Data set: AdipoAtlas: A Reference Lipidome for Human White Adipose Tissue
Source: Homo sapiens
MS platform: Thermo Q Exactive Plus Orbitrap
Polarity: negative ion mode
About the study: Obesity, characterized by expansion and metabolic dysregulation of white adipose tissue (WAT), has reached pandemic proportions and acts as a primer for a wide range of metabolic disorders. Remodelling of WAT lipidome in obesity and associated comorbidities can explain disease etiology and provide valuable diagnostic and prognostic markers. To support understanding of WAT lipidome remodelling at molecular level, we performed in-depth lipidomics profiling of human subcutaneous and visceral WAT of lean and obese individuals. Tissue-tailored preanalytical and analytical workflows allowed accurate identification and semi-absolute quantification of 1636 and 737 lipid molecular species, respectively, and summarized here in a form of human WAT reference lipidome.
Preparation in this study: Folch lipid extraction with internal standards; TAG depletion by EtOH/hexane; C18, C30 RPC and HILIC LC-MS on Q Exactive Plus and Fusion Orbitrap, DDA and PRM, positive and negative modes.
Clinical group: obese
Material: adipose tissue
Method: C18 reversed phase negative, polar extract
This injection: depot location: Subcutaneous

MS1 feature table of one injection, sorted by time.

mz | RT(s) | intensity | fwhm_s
306.919 | 696 | 3.7e5 | 110
368.890 | 696 | 2.3e5 | 107
436.877 | 696 | 1.5e5 | 106
197.963 | 696 | 8.0e4 | 88
333.938 | 697 | 8.5e4 | 107
167.837 | 698 | 8.2e4 | 82
352.912 | 698 | 8.0e4 | 106
148.950 | 698 | 6.7e4 | 109
512.878 | 698 | 4.6e4 | 103
295.954 | 698 | 4.5e4 | 85
513.254 | 699 | 3.5e5 | 9
217.865 | 699 | 3.9e4 | 59
134.865 | 699 | 1.1e6 | 4
378.918 | 699 | 1.1e6 | 108
430.860 | 700 | 3.9e4 | 94
168.836 | 700 | 3.9e4 | 72
374.907 | 701 | 2.3e5 | 110
566.903 | 701 | 6.6e4 | 84
239.949 | 701 | 4.5e4 | 84
170.944 | 701 | 8.0e4 | 112
362.941 | 703 | 3.7e5 | 106
121.944 | 704 | 3.8e4 | 87
440.889 | 705 | 2.5e5 | 105
446.906 | 706 | 6.2e5 | 107
472.379 | 706 | 5.3e4 | 12
379.922 | 707 | 8.1e4 | 108
176.960 | 707 | 5.5e4 | 282
574.849 | 707 | 3.8e4 | 52
650.868 | 708 | 1.9e5 | 87
316.887 | 708 | 1.1e5 | 488
555.264 | 708 | 1.0e5 | 10
656.885 | 708 | 1.0e5 | 86
578.869 | 708 | 9.0e4 | 104
592.838 | 708 | 4.0e4 | 51
310.931 | 708 | 9.0e5 | 56
644.851 | 708 | 1.2e5 | 91
462.880 | 708 | 8.1e4 | 107
491.397 | 708 | 5.0e4 | 8
583.884 | 708 | 4.2e4 | 34
656.825 | 709 | 4.9e4 | 88
472.415 | 709 | 4.3e4 | 5
628.874 | 709 | 4.6e4 | 56
586.378 | 710 | 1.6e5 | 12
712.839 | 710 | 8.6e4 | 53
780.826 | 710 | 5.4e4 | 21
594.854 | 710 | 4.7e4 | 92
489.391 | 710 | 8.3e5 | 12
498.397 | 710 | 2.8e5 | 12
508.876 | 710 | 2.4e5 | 104
540.388 | 710 | 1.6e5 | 12
526.867 | 710 | 6.7e4 | 84
588.837 | 710 | 6.1e4 | 89
561.289 | 710 | 5.9e4 | 13
556.267 | 710 | 4.3e4 | 7
118.102 | 710 | 3.9e4 | 9
543.368 | 710 | 3.9e4 | 9
913.584 | 711 | 3.3e5 | 9
498.916 | 711 | 8.1e4 | 103
571.318 | 711 | 7.0e4 | 11
438.874 | 711 | 5.4e4 | 105
516.427 | 711 | 5.1e4 | 9
854.830 | 711 | 4.1e4 | 25
598.855 | 711 | 8.1e4 | 89
452.862 | 712 | 8.9e4 | 110
499.401 | 712 | 7.7e4 | 10
515.897 | 712 | 5.7e4 | 87
356.888 | 712 | 4.3e4 | 104
430.928 | 712 | 1.2e5 | 106
530.867 | 712 | 9.4e4 | 105
472.386 | 712 | 8.6e4 | 7
541.392 | 712 | 5.5e4 | 9
453.926 | 712 | 5.0e4 | 102
426.395 | 713 | 3.2e5 | 11
542.364 | 713 | 9.7e4 | 13
492.899 | 713 | 8.4e4 | 102
497.401 | 713 | 6.3e4 | 11
144.895 | 713 | 4.1e4 | 99
786.843 | 713 | 6.7e4 | 47
401.925 | 713 | 6.4e4 | 108
604.872 | 714 | 5.9e4 | 106
424.912 | 715 | 1.0e5 | 102
136.863 | 715 | 7.7e5 | 434
333.898 | 715 | 4.7e4 | 90
520.910 | 716 | 3.4e5 | 106
576.864 | 716 | 1.8e5 | 102
718.856 | 716 | 1.1e5 | 82
216.937 | 716 | 5.9e4 | 7
634.891 | 716 | 4.1e4 | 31
588.898 | 717 | 2.1e5 | 104
514.893 | 717 | 5.3e5 | 105
582.881 | 717 | 3.3e5 | 102
356.924 | 717 | 6.9e4 | 107
708.826 | 717 | 4.6e4 | 44
444.891 | 718 | 6.8e4 | 104
536.884 | 719 | 8.1e4 | 106
216.937 | 719 | 6.2e4 | 11
300.902 | 720 | 1.7e5 | 111
493.336 | 720 | 1.4e5 | 10
520.850 | 720 | 7.7e4 | 107
640.839 | 720 | 6.9e4 | 88
646.857 | 720 | 6.1e4 | 53
963.611 | 722 | 6.6e4 | 9
724.873 | 722 | 5.2e4 | 54
978.595 | 723 | 4.4e4 | 9
915.599 | 724 | 5.2e5 | 9
961.605 | 724 | 3.0e5 | 9
951.576 | 724 | 1.6e5 | 9
762.540 | 724 | 5.9e4 | 16
505.332 | 730 | 8.6e4 | 9
204.124 | 730 | 4.7e4 | 24
587.236 | 731 | 2.0e5 | 9
392.195 | 733 | 4.4e4 | 10
420.243 | 733 | 4.0e4 | 10
309.280 | 733 | 1.2e5 | 9
414.225 | 733 | 1.0e5 | 11
482.213 | 733 | 1.0e5 | 13
187.942 | 733 | 7.1e4 | 13
413.222 | 733 | 5.1e4 | 12
556.217 | 733 | 4.6e4 | 13
284.268 | 734 | 5.3e5 | 11
588.240 | 734 | 6.5e4 | 9
160.974 | 734 | 5.9e4 | 18
481.209 | 734 | 5.8e4 | 12
398.248 | 734 | 5.4e4 | 12
549.197 | 734 | 5.2e4 | 13
403.167 | 734 | 3.7e4 | 11
136.863 | 734 | 8.8e5 | 73
160.935 | 734 | 3.0e5 | 13
159.975 | 734 | 2.2e5 | 16
116.921 | 734 | 1.6e5 | 17
506.398 | 734 | 1.5e5 | 8
159.939 | 734 | 1.0e5 | 13
156.981 | 734 | 8.6e4 | 16
265.148 | 734 | 8.2e4 | 9
461.364 | 734 | 5.1e4 | 9
533.417 | 734 | 4.7e4 | 8
488.230 | 734 | 3.9e4 | 12
309.174 | 734 | 3.8e4 | 3
100.933 | 735 | 8.0e5 | 18
139.007 | 735 | 3.0e5 | 16
101.934 | 735 | 1.2e5 | 16
466.235 | 735 | 8.3e4 | 12
516.427 | 736 | 3.0e5 | 9
352.255 | 736 | 9.7e4 | 11
550.200 | 736 | 8.9e4 | 15
418.247 | 736 | 7.3e4 | 14
686.175 | 736 | 5.7e4 | 19
311.169 | 736 | 3.9e4 | 9
325.184 | 736 | 3.9e4 | 10
186.929 | 736 | 2.5e5 | 502
618.188 | 736 | 1.1e5 | 15
293.176 | 736 | 9.0e4 | 17
117.919 | 736 | 4.7e4 | 15
113.926 | 736 | 4.1e4 | 17
417.244 | 736 | 4.0e4 | 15
652.465 | 737 | 6.6e4 | 9
465.232 | 737 | 4.9e4 | 11
624.205 | 737 | 4.5e4 | 12
651.462 | 737 | 6.8e4 | 9
384.193 | 737 | 6.3e4 | 10
602.210 | 737 | 5.3e4 | 14
159.066 | 737 | 5.3e4 | 20
351.252 | 737 | 5.0e4 | 12
383.190 | 737 | 4.0e4 | 10
617.184 | 738 | 7.0e4 | 16
115.021 | 738 | 4.4e4 | 14
283.264 | 738 | 2.7e5 | 12
446.242 | 739 | 5.2e4 | 13
413.196 | 741 | 6.8e4 | 6
412.192 | 741 | 3.8e4 | 7
754.163 | 741 | 4.4e4 | 20
545.226 | 743 | 6.7e5 | 10
116.928 | 744 | 2.4e5 | 145
158.976 | 744 | 9.4e5 | 32
230.900 | 751 | 4.0e4 | 21
955.594 | 751 | 1.1e5 | 9
537.900 | 751 | 4.3e4 | 20
310.931 | 752 | 8.7e5 | 8
356.888 | 752 | 4.3e4 | 28
239.949 | 752 | 4.1e4 | 28
956.598 | 753 | 8.4e4 | 5
594.854 | 753 | 4.4e4 | 29
230.766 | 754 | 1.4e5 | 26
486.416 | 754 | 7.7e4 | 10
646.857 | 754 | 6.0e4 | 24
786.843 | 754 | 5.2e4 | 21
236.759 | 755 | 4.3e4 | 21
432.865 | 756 | 4.4e4 | 26
395.908 | 756 | 6.2e4 | 31
666.842 | 756 | 4.9e4 | 23
170.833 | 756 | 4.8e4 | 25
169.833 | 757 | 4.2e4 | 25
197.963 | 757 | 7.7e4 | 137
216.937 | 757 | 7.3e4 | 30
310.931 | 758 | 9.0e5 | 18
724.873 | 758 | 5.6e4 | 22
780.826 | 758 | 4.4e4 | 21
583.884 | 758 | 4.2e4 | 25
566.834 | 758 | 3.9e4 | 22
304.914 | 759 | 2.2e5 | 228
300.902 | 759 | 1.6e5 | 33
225.897 | 759 | 4.9e4 | 25
364.878 | 759 | 4.4e4 | 28
640.839 | 760 | 8.2e4 | 23
259.934 | 760 | 6.6e4 | 29
298.887 | 760 | 5.2e4 | 25
372.901 | 760 | 1.4e5 | 187
957.610 | 761 | 1.5e5 | 9
708.826 | 761 | 4.6e4 | 21
215.868 | 761 | 4.6e4 | 22
650.868 | 763 | 1.9e5 | 24
234.761 | 763 | 1.1e5 | 21
520.850 | 763 | 8.0e4 | 27
158.978 | 764 | 7.0e5 | 25
604.872 | 764 | 6.5e4 | 24
588.837 | 764 | 5.6e4 | 25
469.913 | 764 | 4.6e4 | 25
500.853 | 764 | 4.0e4 | 21
323.909 | 764 | 3.9e4 | 16
167.837 | 764 | 5.0e4 | 24
656.825 | 764 | 4.6e4 | 24
354.909 | 764 | 3.8e4 | 25
148.950 | 765 | 6.7e4 | 31
507.350 | 765 | 5.5e4 | 9
604.362 | 768 | 8.5e4 | 10
409.311 | 768 | 7.7e4 | 13
593.406 | 771 | 4.9e4 | 9
173.926 | 771 | 5.4e4 | 156
609.521 | 771 | 4.7e4 | 9
759.491 | 773 | 3.7e5 | 14
919.544 | 773 | 2.4e5 | 9
828.482 | 773 | 7.7e4 | 15
853.562 | 773 | 6.3e4 | 9
963.453 | 773 | 5.8e4 | 15
908.512 | 773 | 5.5e4 | 10
889.449 | 773 | 4.2e4 | 13
804.547 | 774 | 1.8e5 | 9
986.528 | 774 | 1.5e5 | 9
842.521 | 774 | 8.1e4 | 9
256.955 | 774 | 9.2e4 | 76
918.541 | 775 | 5.0e5 | 9
840.524 | 775 | 2.4e5 | 10
805.550 | 775 | 8.6e4 | 9
221.025 | 775 | 8.0e4 | 60
681.474 | 775 | 4.8e4 | 13
867.543 | 775 | 4.4e4 | 9
821.461 | 775 | 3.8e4 | 13
206.973 | 776 | 4.4e5 | 120
827.478 | 776 | 1.8e5 | 17
895.466 | 776 | 1.0e5 | 15
987.532 | 776 | 7.3e4 | 9
631.479 | 776 | 7.0e4 | 8
749.462 | 776 | 3.9e4 | 15
1054.516 | 777 | 4.6e4 | 10
310.931 | 781 | 7.4e5 | 12
216.937 | 784 | 5.7e4 | 12
717.519 | 788 | 9.0e4 | 12
396.891 | 788 | 5.1e4 | 25
169.833 | 788 | 4.2e4 | 7
158.978 | 789 | 7.0e5 | 32
310.931 | 789 | 8.7e5 | 16
643.497 | 797 | 6.7e4 | 10
706.494 | 798 | 1.5e5 | 12
814.447 | 798 | 4.4e4 | 11
690.507 | 798 | 5.5e5 | 11
824.476 | 798 | 2.6e5 | 12
802.478 | 798 | 2.3e5 | 12
642.493 | 798 | 1.6e5 | 11
682.475 | 798 | 4.1e4 | 10
757.491 | 799 | 4.6e5 | 12
746.459 | 799 | 1.2e5 | 12
705.491 | 800 | 3.7e5 | 12
826.482 | 800 | 4.0e4 | 11
115.921 | 800 | 4.4e5 | 3
756.488 | 801 | 1.2e6 | 11
679.475 | 801 | 5.3e5 | 11
680.468 | 801 | 3.5e5 | 13
758.494 | 801 | 1.3e5 | 12
825.479 | 801 | 1.1e5 | 11
750.422 | 801 | 5.2e4 | 11
740.394 | 801 | 4.1e4 | 13
310.931 | 805 | 8.5e5 | 4
115.921 | 806 | 4.8e5 | 58
310.931 | 808 | 8.6e5 | 4
526.855 | 810 | 4.0e4 | 72
628.874 | 811 | 5.1e4 | 96
170.833 | 811 | 4.6e4 | 58
234.761 | 811 | 1.3e5 | 78
368.890 | 812 | 2.4e5 | 111
708.826 | 812 | 6.3e4 | 29
404.882 | 812 | 4.6e4 | 61
574.849 | 812 | 4.2e4 | 74
129.976 | 813 | 3.3e5 | 151
380.863 | 813 | 4.1e4 | 81
158.978 | 814 | 7.1e5 | 29
447.909 | 814 | 7.2e4 | 104
576.864 | 815 | 1.8e5 | 107
530.867 | 815 | 9.2e4 | 108
424.912 | 815 | 8.6e4 | 114
640.839 | 815 | 8.2e4 | 77
142.896 | 815 | 1.1e5 | 229
243.953 | 815 | 4.4e4 | 56
288.936 | 816 | 1.2e5 | 227
531.883 | 816 | 4.2e4 | 96
240.929 | 818 | 1.3e5 | 115
510.881 | 819 | 1.7e5 | 103
230.766 | 819 | 1.6e5 | 81
146.966 | 819 | 1.2e5 | 60
104.954 | 819 | 1.7e5 | 150
363.942 | 819 | 6.2e4 | 77
295.954 | 819 | 5.0e4 | 87
176.923 | 819 | 4.4e4 | 229
232.764 | 820 | 1.9e5 | 78
296.890 | 820 | 8.8e4 | 86
504.865 | 821 | 1.5e5 | 101
384.875 | 821 | 1.0e5 | 106
311.934 | 821 | 6.1e4 | 116
108.935 | 821 | 2.2e5 | 250
430.860 | 821 | 3.9e4 | 72
364.878 | 822 | 5.0e4 | 74
310.931 | 822 | 9.3e5 | 20
167.837 | 822 | 5.5e4 | 56
169.833 | 822 | 5.3e4 | 32
134.866 | 823 | 4.5e5 | 6
458.879 | 823 | 9.5e4 | 103
362.941 | 824 | 4.4e5 | 222
352.912 | 824 | 8.9e4 | 87
216.937 | 825 | 7.5e4 | 64
379.922 | 826 | 8.5e4 | 116
578.869 | 827 | 1.2e5 | 99
462.880 | 827 | 8.0e4 | 143
302.899 | 827 | 6.1e4 | 108
333.938 | 827 | 1.1e5 | 104
444.891 | 827 | 7.1e4 | 86
284.925 | 827 | 5.8e4 | 82
469.913 | 827 | 5.8e4 | 92
327.921 | 828 | 5.1e4 | 99
621.437 | 828 | 4.6e4 | 11
656.825 | 828 | 4.4e4 | 99
440.889 | 829 | 2.3e5 | 214
537.900 | 829 | 4.3e4 | 76
119.947 | 830 | 1.0e5 | 64
394.892 | 830 | 9.9e4 | 148
249.964 | 830 | 8.5e4 | 349
458.869 | 832 | 3.7e4 | 76
306.919 | 832 | 4.3e5 | 112
385.939 | 832 | 6.7e4 | 106
378.918 | 833 | 1.1e6 | 226
244.888 | 833 | 6.5e4 | 105
401.925 | 834 | 6.8e4 | 99
318.952 | 834 | 4.1e4 | 64
170.944 | 835 | 9.0e4 | 111
370.887 | 835 | 8.5e4 | 109
236.759 | 836 | 4.8e4 | 52
580.866 | 836 | 4.4e4 | 70
432.865 | 836 | 4.7e4 | 80
250.965 | 836 | 3.9e4 | 67
498.847 | 837 | 4.1e4 | 64
310.931 | 838 | 8.9e5 | 10
446.906 | 838 | 6.6e5 | 145
442.894 | 838 | 2.1e5 | 106
572.852 | 839 | 1.3e5 | 100
566.834 | 839 | 4.1e4 | 77
514.893 | 840 | 5.6e5 | 112
102.957 | 842 | 4.5e5 | 229
463.896 | 842 | 4.5e4 | 77
230.900 | 843 | 3.7e4 | 31
451.292 | 844 | 1.2e5 | 33
506.861 | 844 | 5.9e4 | 79
583.884 | 844 | 4.4e4 | 75
607.422 | 844 | 3.7e4 | 10
453.926 | 844 | 6.2e4 | 104
436.877 | 846 | 1.8e5 | 107
430.928 | 847 | 1.3e5 | 108
438.874 | 848 | 5.8e4 | 78
226.963 | 849 | 7.1e4 | 65
265.951 | 849 | 7.0e4 | 93
588.837 | 849 | 6.3e4 | 99
589.901 | 850 | 3.9e4 | 81
308.916 | 851 | 1.5e5 | 108
520.850 | 851 | 8.2e4 | 103
312.876 | 851 | 6.0e4 | 79
374.906 | 851 | 2.5e5 | 110
515.897 | 851 | 6.3e4 | 101
376.904 | 852 | 8.3e4 | 107
310.931 | 853 | 8.9e5 | 27
560.886 | 853 | 6.8e4 | 104
646.857 | 853 | 6.5e4 | 81
512.878 | 853 | 5.9e4 | 74
238.932 | 853 | 3.8e5 | 182
594.854 | 853 | 5.1e4 | 94
354.909 | 853 | 4.2e4 | 80
228.903 | 854 | 5.8e4 | 81
500.853 | 854 | 3.9e4 | 76
498.916 | 855 | 9.2e4 | 104
298.887 | 855 | 5.8e4 | 76
468.897 | 857 | 1.1e5 | 105
592.838 | 857 | 3.8e4 | 12
288.900 | 857 | 3.7e4 | 93
452.923 | 857 | 6.9e5 | 110
